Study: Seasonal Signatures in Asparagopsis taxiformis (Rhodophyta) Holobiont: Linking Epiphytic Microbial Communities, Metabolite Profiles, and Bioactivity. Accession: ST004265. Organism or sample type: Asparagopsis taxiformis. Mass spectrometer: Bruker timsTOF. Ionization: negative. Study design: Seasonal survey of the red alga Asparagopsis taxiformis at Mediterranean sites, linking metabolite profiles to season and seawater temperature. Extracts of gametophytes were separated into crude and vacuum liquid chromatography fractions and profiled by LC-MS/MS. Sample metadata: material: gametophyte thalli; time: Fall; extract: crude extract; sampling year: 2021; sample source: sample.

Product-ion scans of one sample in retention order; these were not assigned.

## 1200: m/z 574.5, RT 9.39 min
++++ (>50%): [574.5]
++ (5-20%): [126.9 227.2 243.2]
+ (<5%): [509.3 510.3 511.3 522.7]

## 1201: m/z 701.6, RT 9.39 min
++++ (>50%): [641.6 642.6]
++ (5-20%): [126.9 312.3 643.6]
+ (<5%): [255.2 476.3 701.5]

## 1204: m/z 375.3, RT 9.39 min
++++ (>50%): [281.3]

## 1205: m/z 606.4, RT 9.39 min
++++ (>50%): [606.4]
++ (5-20%): [126.9]

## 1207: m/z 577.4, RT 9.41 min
++++ (>50%): [243.2]
+++ (20-50%): [257.2 577.4]
++ (5-20%): [126.9 229.2 230.2 244.2 258.2 333.2 349.2 575.5]
+ (<5%): [197.2 243.2 270.3 319.2 334.2]

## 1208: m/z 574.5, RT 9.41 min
++++ (>50%): [574.5]
++ (5-20%): [126.9 243.2 269.2 269.3]

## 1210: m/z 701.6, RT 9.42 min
++++ (>50%): [641.6]
+++ (20-50%): [642.6]
++ (5-20%): [126.9 312.3 643.6 655.4]
+ (<5%): [643.6]

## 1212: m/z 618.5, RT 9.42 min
++++ (>50%): [126.9 363.2 618.4 618.5]
+++ (20-50%): [364.2 531.4 601.4 602.5 603.4]
++ (5-20%): [532.4 533.4]

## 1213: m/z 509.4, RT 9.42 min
++++ (>50%): [126.9 410.5 509.3]

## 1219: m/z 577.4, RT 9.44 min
++++ (>50%): [577.4]
+++ (20-50%): [243.2 257.2 349.2]
++ (5-20%): [126.9 137.0 227.2 229.2 241.2 241.2 244.2 331.2 350.2 554.5 575.5]
+ (<5%): [136.8 269.3 270.3 333.2 440.9]

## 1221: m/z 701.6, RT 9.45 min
++++ (>50%): [641.6 642.6]
++ (5-20%): [126.9 312.3 643.6]
+ (<5%): [516.3 655.4]

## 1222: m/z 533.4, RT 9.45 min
++++ (>50%): [473.4]
+++ (20-50%): [213.2 474.4 533.4]
++ (5-20%): [126.9 475.4 533.3]
+ (<5%): [192.1 214.2 319.2 474.4]

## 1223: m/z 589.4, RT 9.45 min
++++ (>50%): [256.2 349.2 589.4]
+++ (20-50%): [239.2 255.2]
++ (5-20%): [113.0 126.9 239.2 281.3 333.2 350.2]

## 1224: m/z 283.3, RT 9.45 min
++++ (>50%): [283.3]
++ (5-20%): [221.1]

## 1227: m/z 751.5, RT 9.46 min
++++ (>50%): [126.9]
++ (5-20%): [751.5]
+ (<5%): [288.8]

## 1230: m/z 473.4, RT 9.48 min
++++ (>50%): [473.4]
+++ (20-50%): [219.1]

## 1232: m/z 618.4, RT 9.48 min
++++ (>50%): [126.9 618.4]
+++ (20-50%): [363.2 531.4 532.4 601.4 601.5 618.5]
++ (5-20%): [533.4]

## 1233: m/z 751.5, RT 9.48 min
++++ (>50%): [126.9]
++ (5-20%): [751.5]

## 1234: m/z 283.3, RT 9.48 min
++++ (>50%): [283.3]
+++ (20-50%): [221.1]

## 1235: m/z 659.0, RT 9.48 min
++++ (>50%): [126.9]

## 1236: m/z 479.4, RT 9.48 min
++++ (>50%): [126.9]

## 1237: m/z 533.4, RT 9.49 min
++++ (>50%): [473.4]
+++ (20-50%): [474.4]
++ (5-20%): [126.9 213.2 475.4 533.4]
+ (<5%): [199.2 214.2 533.4 533.4]

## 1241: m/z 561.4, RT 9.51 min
++++ (>50%): [561.4]
+++ (20-50%): [227.2 319.2 333.2]
++ (5-20%): [126.9 159.0 241.2 242.2 255.2 335.2 502.4]

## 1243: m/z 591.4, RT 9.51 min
++++ (>50%): [257.2]
+++ (20-50%): [591.4]
++ (5-20%): [258.2 333.2 349.2 533.3]
+ (<5%): [126.9 137.0 211.2 241.2 334.2 589.4]

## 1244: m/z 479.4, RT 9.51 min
++++ (>50%): [126.9]

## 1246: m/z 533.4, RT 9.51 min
++++ (>50%): [473.4]
+++ (20-50%): [126.9 474.4]
++ (5-20%): [213.2 533.4]
+ (<5%): [199.2 474.1 475.2 475.4 533.4]

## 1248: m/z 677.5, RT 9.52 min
++++ (>50%): [126.9]

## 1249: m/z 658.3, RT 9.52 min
++++ (>50%): [126.9]

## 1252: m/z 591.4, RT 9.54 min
++++ (>50%): [257.2 591.4]
+++ (20-50%): [349.2]
++ (5-20%): [126.9 241.2 258.2 333.2 350.2 533.4]
+ (<5%): [116.0 235.1 240.2 243.2 257.7 271.2 331.2 334.2 547.4]

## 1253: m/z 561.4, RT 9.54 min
++++ (>50%): [227.2 319.2 333.2 561.4]
+++ (20-50%): [241.2 334.2]
++ (5-20%): [225.2 239.2 242.2 255.2 335.2 339.2 425.1 501.4 559.4]

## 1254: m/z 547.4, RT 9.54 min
++++ (>50%): [213.2 547.4]
+++ (20-50%): [214.2 227.2]
++ (5-20%): [319.2 320.2 327.3 333.2 334.2]
+ (<5%): [157.0 228.2]

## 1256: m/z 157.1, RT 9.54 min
++++ (>50%): [157.1]

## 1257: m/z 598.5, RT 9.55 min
++++ (>50%): [269.2 533.4 598.4]
+++ (20-50%): [126.9 534.4 535.3]
++ (5-20%): [535.4]

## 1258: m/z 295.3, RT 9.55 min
++++ (>50%): [295.3]
++ (5-20%): [237.9]

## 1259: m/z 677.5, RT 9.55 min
++++ (>50%): [126.9]
+++ (20-50%): [677.4]

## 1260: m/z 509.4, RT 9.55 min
++++ (>50%): [509.2]

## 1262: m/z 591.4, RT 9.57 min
++++ (>50%): [257.2 591.4]
+++ (20-50%): [349.2]
++ (5-20%): [241.2 258.2]
+ (<5%): [126.9 161.1 239.2 242.2 267.2 332.2 333.2 334.2 350.2 533.4 575.1]

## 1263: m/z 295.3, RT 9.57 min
++++ (>50%): [295.3]
++ (5-20%): [238.9]

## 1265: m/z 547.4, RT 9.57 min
++++ (>50%): [213.2 227.2 547.4]
++ (5-20%): [214.2 228.2 241.2 319.2 333.2]
+ (<5%): [320.2 334.2]

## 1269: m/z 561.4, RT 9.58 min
++++ (>50%): [227.2 241.2 319.2 333.2 561.4]
+++ (20-50%): [225.2 255.2 307.2 320.2 334.2 501.4 561.4]
++ (5-20%): [281.3 322.2 509.3]

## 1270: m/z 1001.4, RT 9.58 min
++++ (>50%): [1001.4]
++ (5-20%): [126.9 196.8 591.4]

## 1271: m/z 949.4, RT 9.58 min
++++ (>50%): [949.4]
+++ (20-50%): [126.9]
++ (5-20%): [143.0 473.4 618.5 821.5 822.5]

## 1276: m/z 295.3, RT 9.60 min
++++ (>50%): [295.3]

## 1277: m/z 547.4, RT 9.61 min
++++ (>50%): [213.2 227.2 547.4]
+++ (20-50%): [228.2 319.2 334.2]
++ (5-20%): [166.6 172.8 333.2 489.4 502.4]

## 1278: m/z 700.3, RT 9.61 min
++++ (>50%): [641.6]
+++ (20-50%): [312.3 642.6]
++ (5-20%): [126.9 313.3 496.3 516.3 643.6]
+ (<5%): [145.9 265.0 314.3 456.3 476.3]

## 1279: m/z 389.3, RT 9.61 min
++++ (>50%): [329.3]

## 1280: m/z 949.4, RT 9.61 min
++++ (>50%): [949.4]
+++ (20-50%): [126.9 618.5 619.5 821.5]
++ (5-20%): [617.5]

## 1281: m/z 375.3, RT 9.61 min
++++ (>50%): [330.3]

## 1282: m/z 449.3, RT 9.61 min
++++ (>50%): [363.2 433.3]
+++ (20-50%): [364.2]
++ (5-20%): [365.2 405.3 434.3 435.3]

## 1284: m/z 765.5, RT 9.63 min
++++ (>50%): [765.5]
+ (<5%): [225.0]

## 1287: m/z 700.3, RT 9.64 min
++++ (>50%): [641.6]
+++ (20-50%): [312.3 642.6]
++ (5-20%): [313.3 476.3]
+ (<5%): [126.9 265.0 285.0 436.3 456.3 477.3 496.3 497.3 516.3 548.7]

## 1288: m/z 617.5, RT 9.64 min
++++ (>50%): [363.2 531.4 601.5]
+++ (20-50%): [126.9 364.2 532.4 602.5 617.5]
++ (5-20%): [244.1 576.7 603.5]

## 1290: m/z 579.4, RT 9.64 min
++++ (>50%): [126.9 241.2 533.4]

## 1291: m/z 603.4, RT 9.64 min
++++ (>50%): [126.9 603.4]
+++ (20-50%): [253.2 349.2]
++ (5-20%): [253.2 269.2 603.5]

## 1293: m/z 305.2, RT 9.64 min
++++ (>50%): [219.1 289.2 305.2]

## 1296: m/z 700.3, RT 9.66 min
++++ (>50%): [312.3 641.6]
+++ (20-50%): [642.6]
++ (5-20%): [313.3 476.3 496.3 516.3]
+ (<5%): [126.9 203.8 247.1 265.0 305.0 436.2 456.2 456.3 477.3 511.4 560.3 580.3]

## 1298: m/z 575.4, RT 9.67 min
++++ (>50%): [333.2 575.4]
+++ (20-50%): [241.2]
++ (5-20%): [126.9 334.2 334.2 575.4]
+ (<5%): [242.2 335.2]

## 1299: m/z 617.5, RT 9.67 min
++++ (>50%): [363.2 531.4 601.4]
+++ (20-50%): [123.0 364.2 602.5 617.5]
++ (5-20%): [126.9 263.2 533.4]

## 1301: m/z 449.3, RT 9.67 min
++++ (>50%): [363.2 433.3]
++ (5-20%): [151.0 364.2 365.2 434.3 435.3]

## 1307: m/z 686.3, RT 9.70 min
++++ (>50%): [641.6]
+++ (20-50%): [126.9 312.3 642.6]
++ (5-20%): [329.3 426.3 495.3 496.3]
+ (<5%): [305.0 456.3]
